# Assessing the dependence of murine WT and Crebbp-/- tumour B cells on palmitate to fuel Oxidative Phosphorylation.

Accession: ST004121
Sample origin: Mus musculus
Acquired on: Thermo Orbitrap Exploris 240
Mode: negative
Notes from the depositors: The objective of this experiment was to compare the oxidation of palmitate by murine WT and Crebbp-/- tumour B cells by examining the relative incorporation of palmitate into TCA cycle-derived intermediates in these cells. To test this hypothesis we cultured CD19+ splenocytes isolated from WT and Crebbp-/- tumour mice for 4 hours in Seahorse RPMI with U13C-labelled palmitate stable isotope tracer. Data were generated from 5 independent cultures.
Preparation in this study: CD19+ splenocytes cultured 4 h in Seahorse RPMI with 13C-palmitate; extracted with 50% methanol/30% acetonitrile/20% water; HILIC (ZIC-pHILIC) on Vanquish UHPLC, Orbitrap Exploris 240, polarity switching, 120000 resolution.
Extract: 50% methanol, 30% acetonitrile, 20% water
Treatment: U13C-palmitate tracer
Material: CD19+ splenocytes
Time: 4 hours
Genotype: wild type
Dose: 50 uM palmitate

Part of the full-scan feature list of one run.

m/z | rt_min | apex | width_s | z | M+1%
200.119 | 2.24 | 8.6e5 | 20 | - | -
163.062 | 2.26 | 1.7e6 | 25 | - | -
157.123 | 2.26 | 1.2e6 | 16 | - | -
149.108 | 2.26 | 1.0e6 | 7 | - | -
75.009 | 2.27 | 4.7e7 | 5 | 1 | 0
76.012 | 2.27 | 1.2e6 | 3 | - | -
81.046 | 2.30 | 4.6e6 | 4 | - | -
75.009 | 2.32 | 3.7e7 | 7 | 1 | 0
135.093 | 2.32 | 4.0e6 | 5 | 1 | 9
76.012 | 2.32 | 1.1e6 | 4 | - | -
166.054 | 2.34 | 5.6e6 | 5 | - | -
157.123 | 2.34 | 1.9e6 | 5 | - | -
186.104 | 2.34 | 1.5e6 | 6 | - | -
94.981 | 2.34 | 1.3e6 | 6 | - | -
200.119 | 2.34 | 1.1e6 | 7 | - | -
176.010 | 2.37 | 1.0e6 | 7 | - | -
76.012 | 2.37 | 8.6e5 | 7 | - | -
135.093 | 2.38 | 4.4e6 | 4 | - | -
183.082 | 2.40 | 1.1e6 | 4 | - | -
75.009 | 2.41 | 2.9e7 | 5 | - | -
81.046 | 2.43 | 6.5e6 | 4 | - | -
157.123 | 2.43 | 2.3e6 | 17 | 1 | 12
176.010 | 2.43 | 1.4e6 | 5 | 1 | 7
135.093 | 2.44 | 4.9e6 | 6 | 1 | 9
149.108 | 2.44 | 1.7e6 | 16 | 1 | 10
94.981 | 2.44 | 1.5e6 | 11 | - | -
75.009 | 2.46 | 1.5e7 | 5 | - | -
81.046 | 2.46 | 6.5e6 | 8 | 1 | 5
200.119 | 2.51 | 1.5e6 | 9 | - | -
186.104 | 2.52 | 2.5e6 | 11 | 1 | 12
166.054 | 2.54 | 9.8e6 | 12 | 1 | 6
186.104 | 2.58 | 2.7e6 | 6 | - | -
200.119 | 2.58 | 1.7e6 | 6 | 1 | 12
584.357 | 2.60 | 9.9e6 | 4 | 1 | 32
237.124 | 2.60 | 6.0e6 | 6 | 1 | 12
94.981 | 2.60 | 1.6e6 | 9 | - | -
238.109 | 2.60 | 9.3e5 | 20 | - | -
582.341 | 2.60 | 9.3e5 | 4 | 1 | 28
480.310 | 2.60 | 9.2e5 | 4 | 1 | 27
110.025 | 2.60 | 9.1e5 | 4 | - | -
129.019 | 2.60 | 8.2e5 | 33 | - | -
570.341 | 2.60 | 7.5e5 | 4 | - | -
183.082 | 2.61 | 3.7e8 | 3 | 1 | 10
182.076 | 2.61 | 1.4e7 | 3 | - | -
556.326 | 2.61 | 1.0e7 | 4 | 1 | 27
121.030 | 2.61 | 5.3e6 | 4 | - | -
81.046 | 2.61 | 5.3e6 | 6 | - | -
202.079 | 2.61 | 4.6e6 | 3 | 1 | 13
135.093 | 2.61 | 4.4e6 | 15 | - | -
101.061 | 2.61 | 2.8e6 | 3 | - | -
255.233 | 2.61 | 2.7e6 | 124 | - | -
115.076 | 2.61 | 2.2e6 | 4 | - | -
163.062 | 2.61 | 1.8e6 | 32 | - | -
149.108 | 2.61 | 1.7e6 | 8 | - | -
157.051 | 2.61 | 1.4e6 | 4 | - | -
85.030 | 2.61 | 1.0e6 | 3 | - | -
226.108 | 2.61 | 9.6e5 | 3 | - | -
157.087 | 2.61 | 9.4e5 | 4 | - | -
171.103 | 2.61 | 7.9e5 | 15 | - | -
87.045 | 2.63 | 1.4e6 | 4 | - | -
482.254 | 2.63 | 1.2e6 | 5 | 2 | 55
389.154 | 2.63 | 1.1e6 | 3 | - | -
133.992 | 2.63 | 8.6e5 | 3 | - | -
75.009 | 2.64 | 7.2e6 | 3 | - | -
166.054 | 2.69 | 6.7e6 | 4 | - | -
80.965 | 2.74 | 9.0e5 | 8 | - | -
94.981 | 2.75 | 1.4e6 | 5 | - | -
166.054 | 2.77 | 7.0e6 | 5 | - | -
81.046 | 2.78 | 2.2e6 | 11 | - | -
166.054 | 2.84 | 7.1e6 | 11 | - | -
94.981 | 2.89 | 1.6e6 | 9 | - | -
180.058 | 2.92 | 1.2e6 | 6 | 1 | 9
218.103 | 2.92 | 9.2e5 | 7 | 1 | 11
178.051 | 2.94 | 1.4e6 | 9 | 1 | 11
80.965 | 2.94 | 8.4e5 | 20 | - | -
166.054 | 3.03 | 6.7e6 | 5 | - | -
81.046 | 3.03 | 2.0e6 | 12 | - | -
94.981 | 3.03 | 1.7e6 | 6 | - | -
166.018 | 3.11 | 7.8e6 | 6 | - | -
135.093 | 3.11 | 1.7e6 | 9 | - | -
166.018 | 3.16 | 8.8e6 | 7 | 1 | 4
94.981 | 3.16 | 1.8e6 | 8 | - | -
94.981 | 3.20 | 1.9e6 | 7 | - | -
135.093 | 3.22 | 1.7e6 | 11 | - | -
81.046 | 3.24 | 2.1e6 | 8 | - | -
81.046 | 3.27 | 2.0e6 | 6 | - | -
237.091 | 3.27 | 1.1e6 | 45 | - | -
94.981 | 3.30 | 2.0e6 | 8 | - | -
89.024 | 3.36 | 9.0e5 | 9 | - | -
94.981 | 3.41 | 2.1e6 | 9 | - | -
89.024 | 3.48 | 1.2e6 | 14 | 1 | 8
186.104 | 3.50 | 9.0e5 | 56 | - | -
237.091 | 3.55 | 1.5e6 | 11 | - | -
81.046 | 3.56 | 2.0e6 | 7 | - | -
166.054 | 3.58 | 6.8e6 | 7 | - | -
166.054 | 3.64 | 6.8e6 | 10 | - | -
135.093 | 3.73 | 1.8e6 | 16 | - | -
166.054 | 3.87 | 6.4e6 | 20 | - | -
81.046 | 3.89 | 2.0e6 | 4 | - | -
94.981 | 3.97 | 2.5e6 | 7 | - | -
135.093 | 4.00 | 1.8e6 | 22 | - | -
475.190 | 4.04 | 9.2e5 | 12 | 1 | 21
80.965 | 4.04 | 8.5e5 | 23 | - | -
237.091 | 4.06 | 1.7e7 | 18 | 1 | 9
81.046 | 4.06 | 2.2e6 | 17 | - | -
411.057 | 4.06 | 1.7e6 | 19 | - | -
448.179 | 4.06 | 1.6e6 | 20 | 1 | 16
163.062 | 4.06 | 1.5e6 | 74 | - | -
94.981 | 4.07 | 2.6e6 | 7 | - | -
170.997 | 4.07 | 7.6e5 | 20 | - | -
128.035 | 4.21 | 1.5e6 | 17 | 1 | 8
94.981 | 4.23 | 2.7e6 | 11 | - | -
170.997 | 4.23 | 8.0e5 | 16 | - | -
166.054 | 4.28 | 6.6e6 | 10 | - | -
81.046 | 4.31 | 2.1e6 | 7 | - | -
80.965 | 4.31 | 7.7e5 | 7 | - | -
166.054 | 4.35 | 6.7e6 | 6 | - | -
186.104 | 4.35 | 9.4e5 | 151 | - | -
81.046 | 4.37 | 2.1e6 | 9 | - | -
94.981 | 4.40 | 2.7e6 | 8 | - | -
80.965 | 4.45 | 8.2e5 | 33 | - | -
157.123 | 4.46 | 8.6e5 | 12 | - | -
94.981 | 4.49 | 2.8e6 | 10 | - | -
81.046 | 4.49 | 2.0e6 | 7 | - | -
163.062 | 4.49 | 1.4e6 | 13 | - | -
169.098 | 4.49 | 7.8e5 | 11 | - | -
94.981 | 4.60 | 2.8e6 | 9 | - | -
157.123 | 4.60 | 8.5e5 | 52 | - | -
81.046 | 4.64 | 1.9e6 | 5 | - | -
94.981 | 4.68 | 2.7e6 | 5 | - | -
81.046 | 4.70 | 2.1e6 | 10 | - | -
166.054 | 4.71 | 6.8e6 | 7 | - | -
163.062 | 4.73 | 1.5e6 | 26 | - | -
94.981 | 4.76 | 2.8e6 | 10 | - | -
81.046 | 4.79 | 1.9e6 | 5 | - | -
166.054 | 4.81 | 6.8e6 | 4 | - | -
170.997 | 4.85 | 8.7e5 | 21 | - | -
81.046 | 4.89 | 2.0e6 | 8 | - | -
135.093 | 4.90 | 1.6e6 | 31 | - | -
170.997 | 4.92 | 8.7e5 | 31 | - | -
94.981 | 4.93 | 2.9e6 | 7 | - | -
166.054 | 4.98 | 6.9e6 | 9 | - | -
94.981 | 5.01 | 2.9e6 | 7 | - | -
172.958 | 5.09 | 7.8e5 | 13 | - | -
94.981 | 5.12 | 2.9e6 | 5 | 1 | 1
169.098 | 5.12 | 8.2e5 | 15 | - | -
172.958 | 5.17 | 8.7e5 | 6 | - | -
166.054 | 5.18 | 7.0e6 | 13 | - | -
81.046 | 5.23 | 1.8e6 | 11 | - | -
163.062 | 5.26 | 1.4e6 | 26 | - | -
80.965 | 5.28 | 8.4e5 | 38 | - | -
94.981 | 5.29 | 2.9e6 | 10 | - | -
172.958 | 5.31 | 9.9e5 | 7 | - | -
166.054 | 5.34 | 7.3e6 | 9 | - | -
94.981 | 5.34 | 2.9e6 | 5 | - | -
169.098 | 5.34 | 8.7e5 | 11 | - | -
81.046 | 5.42 | 1.7e6 | 8 | - | -
94.981 | 5.45 | 2.9e6 | 5 | - | -
163.062 | 5.45 | 1.4e6 | 71 | - | -
170.997 | 5.45 | 8.4e5 | 6 | - | -
166.054 | 5.48 | 7.1e6 | 8 | - | -
166.054 | 5.53 | 7.1e6 | 7 | - | -
94.981 | 5.53 | 2.9e6 | 14 | - | -
172.958 | 5.53 | 1.0e6 | 13 | - | -
94.981 | 5.57 | 2.9e6 | 6 | - | -
124.122 | 5.67 | 1.3e6 | 6 | - | -
166.054 | 5.68 | 7.2e6 | 13 | - | -
169.098 | 5.70 | 9.0e5 | 35 | - | -
94.981 | 5.71 | 3.1e6 | 13 | - | -
172.958 | 5.71 | 1.1e6 | 16 | - | -
170.997 | 5.76 | 9.8e5 | 20 | 1 | 4
124.122 | 5.77 | 3.2e6 | 4 | 1 | 6
78.919 | 5.81 | 7.6e5 | 5 | - | -
124.122 | 5.82 | 3.3e6 | 6 | 1 | 6
80.965 | 5.82 | 8.8e5 | 24 | - | -
81.046 | 5.87 | 1.5e6 | 8 | - | -
78.919 | 5.90 | 1.2e6 | 12 | - | -
254.882 | 5.90 | 8.0e5 | 16 | - | -
252.884 | 5.90 | 7.5e5 | 16 | - | -
80.917 | 5.91 | 1.3e6 | 13 | - | -
166.054 | 5.99 | 7.3e6 | 7 | - | -
94.981 | 5.99 | 3.0e6 | 7 | - | -
172.958 | 5.99 | 9.9e5 | 13 | - | -
135.093 | 6.01 | 1.0e6 | 29 | - | -
166.054 | 6.05 | 7.2e6 | 13 | - | -
210.932 | 6.13 | 9.0e5 | 5 | - | -
96.970 | 6.19 | 3.0e6 | 5 | - | -
226.996 | 6.22 | 2.8e6 | 17 | 1 | 7
170.997 | 6.22 | 9.3e5 | 22 | - | -
237.124 | 6.24 | 7.5e5 | 97 | - | -
96.970 | 6.26 | 4.8e6 | 6 | - | -
208.935 | 6.27 | 6.8e6 | 12 | - | -
210.932 | 6.27 | 2.7e6 | 12 | - | -
288.909 | 6.27 | 8.8e5 | 11 | - | -
286.912 | 6.29 | 1.9e6 | 11 | - | -
96.970 | 6.30 | 6.8e6 | 5 | - | -
330.919 | 6.32 | 2.5e6 | 16 | 1 | 24
312.908 | 6.32 | 1.9e6 | 15 | 1 | 26
196.065 | 6.33 | 1.2e6 | 10 | - | -
169.098 | 6.35 | 1.4e6 | 10 | 1 | 10
246.057 | 6.36 | 6.7e6 | 35 | 1 | 8
92.928 | 6.36 | 1.3e6 | 18 | - | -
94.925 | 6.36 | 8.6e5 | 9 | - | -
196.065 | 6.38 | 1.2e6 | 17 | 1 | 6
96.970 | 6.42 | 9.7e6 | 6 | - | -
98.967 | 6.42 | 4.2e6 | 9 | - | -
96.970 | 6.50 | 1.1e7 | 3 | - | -
96.970 | 6.52 | 1.2e7 | 4 | - | -
287.052 | 6.53 | 1.2e6 | 7 | 1 | 12
96.970 | 6.55 | 1.2e7 | 7 | - | -
96.970 | 6.67 | 1.5e7 | 10 | 1 | 1
94.981 | 6.69 | 1.5e6 | 4 | - | -
87.009 | 6.69 | 8.3e5 | 34 | 1 | 6
117.019 | 6.69 | 8.1e5 | 16 | 1 | 5
210.932 | 6.73 | 2.5e6 | 3 | - | -
330.919 | 6.73 | 2.3e6 | 6 | 1 | 24
312.908 | 6.73 | 1.7e6 | 6 | 1 | 24
96.970 | 6.75 | 1.4e7 | 5 | - | -
208.935 | 6.75 | 6.2e6 | 7 | - | -
286.912 | 6.75 | 1.9e6 | 7 | - | -
288.909 | 6.75 | 8.9e5 | 6 | - | -
80.965 | 6.76 | 1.0e6 | 51 | - | -
217.048 | 6.78 | 3.5e6 | 9 | 1 | 7
245.043 | 6.78 | 1.4e6 | 8 | 1 | 7
96.970 | 6.79 | 5.7e6 | 4 | - | -
226.996 | 6.79 | 3.8e6 | 10 | 1 | 7
94.981 | 6.79 | 2.3e6 | 6 | - | -
94.981 | 6.84 | 2.5e6 | 3 | - | -
166.054 | 6.86 | 5.9e6 | 8 | - | -
94.981 | 6.89 | 2.7e6 | 4 | - | -
81.046 | 6.90 | 1.2e6 | 23 | - | -
166.054 | 6.92 | 6.4e6 | 5 | - | -
172.958 | 6.92 | 8.2e5 | 7 | - | -
197.808 | 6.93 | 1.8e6 | 3 | - | -
195.811 | 6.93 | 1.3e6 | 4 | - | -
98.967 | 6.93 | 1.1e6 | 9 | - | -
134.895 | 6.93 | 7.9e5 | 4 | - | -
166.054 | 6.98 | 6.8e6 | 9 | - | -
172.958 | 6.98 | 1.3e6 | 8 | - | -
181.072 | 6.98 | 9.6e5 | 21 | - | -
208.935 | 7.01 | 1.3e6 | 6 | - | -
215.033 | 7.10 | 4.6e6 | 3 | - | -
81.046 | 7.14 | 1.1e6 | 14 | - | -
118.051 | 7.15 | 1.5e6 | 5 | 1 | 4
298.114 | 7.18 | 2.7e6 | 9 | 1 | 11
179.056 | 7.18 | 9.7e5 | 7 | - | -
170.997 | 7.18 | 8.8e5 | 30 | 1 | 4
215.033 | 7.21 | 4.5e6 | 7 | 1 | 7
179.056 | 7.24 | 1.2e6 | 7 | 1 | 7
163.062 | 7.26 | 1.3e6 | 28 | - | -
89.024 | 7.26 | 9.8e5 | 34 | 1 | 4
359.119 | 7.26 | 8.8e5 | 11 | 1 | 13
215.033 | 7.27 | 3.6e6 | 6 | - | -
124.007 | 7.27 | 2.9e6 | 3 | - | -
170.997 | 7.29 | 9.5e5 | 11 | - | -
191.020 | 7.29 | 9.1e5 | 41 | 1 | 9
94.981 | 7.32 | 2.9e6 | 14 | - | -
297.973 | 7.32 | 7.8e5 | 6 | - | -
124.007 | 7.34 | 1.5e7 | 5 | - | -
335.095 | 7.34 | 1.8e6 | 24 | - | -
124.007 | 7.40 | 3.0e7 | 6 | 1 | 2
163.062 | 7.40 | 1.4e6 | 17 | - | -
249.022 | 7.43 | 4.9e6 | 11 | 1 | 5
166.054 | 7.43 | 3.1e6 | 6 | - | -
499.051 | 7.43 | 2.4e6 | 10 | 1 | 9
624.066 | 7.43 | 1.4e6 | 10 | 1 | 13
749.081 | 7.43 | 1.2e6 | 8 | 1 | 20
874.096 | 7.43 | 9.1e5 | 7 | 1 | 38
124.007 | 7.44 | 3.4e7 | 5 | 1 | 0
124.007 | 7.51 | 2.5e7 | 7 | - | -
367.105 | 7.51 | 1.0e6 | 24 | 1 | 13
304.071 | 7.52 | 2.2e6 | 19 | 1 | 10
175.025 | 7.52 | 2.1e6 | 11 | 1 | 8
271.004 | 7.54 | 1.7e6 | 19 | 1 | 4
124.007 | 7.64 | 6.1e6 | 7 | - | -
166.054 | 7.68 | 4.6e6 | 14 | - | -
172.958 | 7.68 | 1.1e6 | 4 | - | -
81.046 | 7.72 | 1.0e6 | 5 | - | -
163.062 | 7.74 | 1.3e6 | 66 | - | -
81.046 | 7.77 | 1.0e6 | 7 | - | -
94.981 | 7.79 | 3.0e6 | 15 | - | -
319.027 | 7.80 | 1.3e6 | 11 | 1 | 3
145.062 | 7.82 | 1.1e7 | 8 | 1 | 6
313.113 | 7.82 | 1.7e6 | 7 | 1 | 12
356.150 | 7.82 | 1.4e6 | 9 | 1 | 13
167.044 | 7.82 | 8.6e5 | 11 | - | -
131.046 | 7.83 | 2.8e6 | 4 | - | -
131.046 | 7.89 | 4.7e6 | 6 | 1 | 4
194.906 | 7.91 | 1.6e6 | 4 | - | -
94.981 | 7.92 | 3.0e6 | 5 | - | -
346.056 | 7.92 | 1.8e6 | 12 | 1 | 12
81.046 | 7.96 | 1.0e6 | 16 | - | -
94.981 | 7.97 | 3.1e6 | 9 | - | -
166.054 | 8.02 | 3.7e6 | 16 | - | -
194.906 | 8.03 | 1.8e6 | 4 | - | -
146.046 | 8.05 | 3.3e6 | 10 | - | -
306.076 | 8.06 | 1.3e7 | 11 | 1 | 12
148.053 | 8.06 | 1.7e6 | 9 | - | -
328.059 | 8.06 | 8.5e5 | 12 | - | -
161.046 | 8.09 | 1.0e6 | 9 | 1 | 6
146.046 | 8.11 | 8.1e6 | 5 | - | -
80.965 | 8.11 | 1.0e6 | 16 | - | -
148.053 | 8.14 | 4.7e6 | 4 | - | -
94.981 | 8.17 | 2.9e6 | 10 | - | -
170.997 | 8.17 | 8.6e5 | 87 | - | -
150.059 | 8.19 | 2.1e6 | 6 | - | -
81.046 | 8.19 | 1.0e6 | 19 | - | -
146.046 | 8.20 | 1.4e7 | 4 | - | -
147.049 | 8.20 | 3.2e6 | 10 | 1 | 6
149.056 | 8.20 | 2.9e6 | 7 | 1 | 3
357.134 | 8.20 | 8.0e5 | 12 | 1 | 30
317.088 | 8.20 | 7.8e5 | 9 | - | -
148.053 | 8.22 | 6.1e6 | 7 | - | -
315.081 | 8.22 | 8.2e5 | 9 | - | -
132.030 | 8.30 | 1.7e6 | 4 | - | -
94.981 | 8.31 | 2.9e6 | 10 | - | -
166.054 | 8.31 | 2.7e6 | 19 | - | -
80.965 | 8.31 | 1.0e6 | 12 | - | -
133.034 | 8.33 | 1.9e6 | 3 | - | -
135.040 | 8.33 | 1.3e6 | 4 | - | -
132.030 | 8.34 | 8.3e6 | 4 | - | -
134.037 | 8.36 | 4.2e6 | 3 | - | -
96.970 | 8.36 | 1.3e6 | 14 | - | -
244.059 | 8.36 | 9.1e5 | 8 | 1 | 8
194.906 | 8.37 | 1.3e6 | 6 | - | -
136.044 | 8.37 | 1.2e6 | 5 | - | -
174.041 | 8.42 | 2.8e6 | 7 | 1 | 6
132.030 | 8.43 | 1.6e7 | 6 | 1 | 0
133.034 | 8.43 | 5.0e6 | 5 | 1 | 3
135.040 | 8.43 | 4.8e6 | 7 | - | -
134.037 | 8.45 | 7.3e6 | 9 | - | -
136.044 | 8.45 | 1.6e6 | 8 | 1 | 2
287.050 | 8.45 | 1.1e6 | 9 | - | -
289.056 | 8.45 | 1.0e6 | 9 | - | -
290.060 | 8.45 | 9.2e5 | 9 | - | -
194.906 | 8.50 | 2.8e6 | 6 | - | -
81.046 | 8.50 | 9.6e5 | 10 | - | -
94.981 | 8.53 | 3.1e6 | 4 | - | -
166.054 | 8.54 | 2.7e6 | 6 | - | -
172.958 | 8.57 | 1.6e6 | 4 | - | -
94.981 | 8.61 | 3.9e6 | 3 | - | -
166.054 | 8.61 | 3.0e6 | 4 | - | -
94.981 | 8.64 | 4.0e6 | 11 | - | -
172.958 | 8.70 | 3.3e6 | 8 | - | -
81.046 | 8.70 | 9.1e5 | 14 | - | -
94.981 | 8.73 | 3.9e6 | 5 | - | -
172.958 | 8.75 | 3.3e6 | 5 | - | -
166.054 | 8.75 | 3.2e6 | 14 | - | -
194.906 | 8.78 | 2.3e6 | 7 | - | -
163.062 | 8.78 | 1.2e6 | 12 | - | -
94.981 | 8.79 | 3.8e6 | 5 | - | -
239.017 | 8.83 | 8.9e5 | 5 | - | -
606.074 | 8.84 | 7.9e5 | 9 | 1 | 30
94.981 | 8.87 | 3.7e6 | 15 | - | -
194.906 | 8.89 | 5.4e6 | 3 | - | -
272.883 | 8.89 | 1.2e6 | 4 | - | -
195.906 | 8.89 | 9.3e5 | 4 | - | -
426.022 | 8.97 | 3.5e6 | 14 | 1 | 11
179.056 | 8.98 | 9.0e5 | 5 | 1 | 6
194.906 | 9.00 | 5.0e6 | 4 | - | -
140.012 | 9.00 | 2.0e6 | 3 | - | -
81.046 | 9.00 | 8.8e5 | 10 | - | -
303.013 | 9.04 | 9.2e5 | 6 | 1 | 5
217.989 | 9.04 | 8.6e5 | 6 | - | -
140.012 | 9.06 | 5.5e6 | 6 | 1 | 2
281.031 | 9.06 | 2.6e6 | 6 | 1 | 5
351.099 | 9.06 | 8.7e5 | 7 | 1 | 10
78.959 | 9.08 | 1.2e6 | 6 | - | -
96.970 | 9.08 | 1.2e6 | 3 | - | -
80.965 | 9.08 | 9.6e5 | 7 | - | -
96.970 | 9.09 | 3.3e6 | 5 | - | -
237.989 | 9.11 | 1.7e6 | 6 | - | -
96.970 | 9.12 | 2.1e7 | 3 | - | -
194.946 | 9.12 | 1.3e7 | 3 | - | -
176.936 | 9.12 | 7.6e6 | 3 | - | -
196.895 | 9.12 | 4.6e6 | 3 | - | -
163.062 | 9.14 | 1.3e6 | 15 | - | -
531.919 | 9.14 | 8.1e5 | 5 | - | -
96.970 | 9.18 | 1.0e8 | 5 | 1 | 0
96.970 | 9.20 | 1.1e8 | 6 | 1 | 0
194.946 | 9.20 | 6.1e7 | 10 | 1 | 0
176.936 | 9.20 | 4.0e7 | 10 | 1 | 0
292.923 | 9.20 | 2.3e7 | 16 | 1 | 1
78.959 | 9.20 | 1.9e7 | 5 | - | -
390.900 | 9.20 | 6.5e6 | 18 | - | -
202.079 | 9.20 | 2.4e6 | 12 | 1 | 16
414.846 | 9.20 | 2.0e6 | 22 | 1 | 6
586.854 | 9.20 | 2.0e6 | 14 | - | -
782.808 | 9.20 | 9.8e5 | 11 | - | -
791.321 | 9.20 | 7.7e5 | 10 | 1 | 18
488.877 | 9.21 | 3.1e6 | 17 | - | -
684.831 | 9.21 | 1.2e6 | 12 | - | -
81.046 | 9.21 | 1.0e6 | 6 | - | -
163.062 | 9.23 | 1.4e6 | 6 | - | -
96.970 | 9.24 | 8.0e7 | 4 | 1 | 0
78.959 | 9.24 | 1.4e7 | 6 | - | -
158.925 | 9.26 | 1.1e6 | 6 | - | -
96.970 | 9.28 | 7.3e7 | 6 | - | -
196.895 | 9.28 | 1.5e6 | 5 | - | -
512.823 | 9.29 | 5.1e6 | 25 | 1 | 6
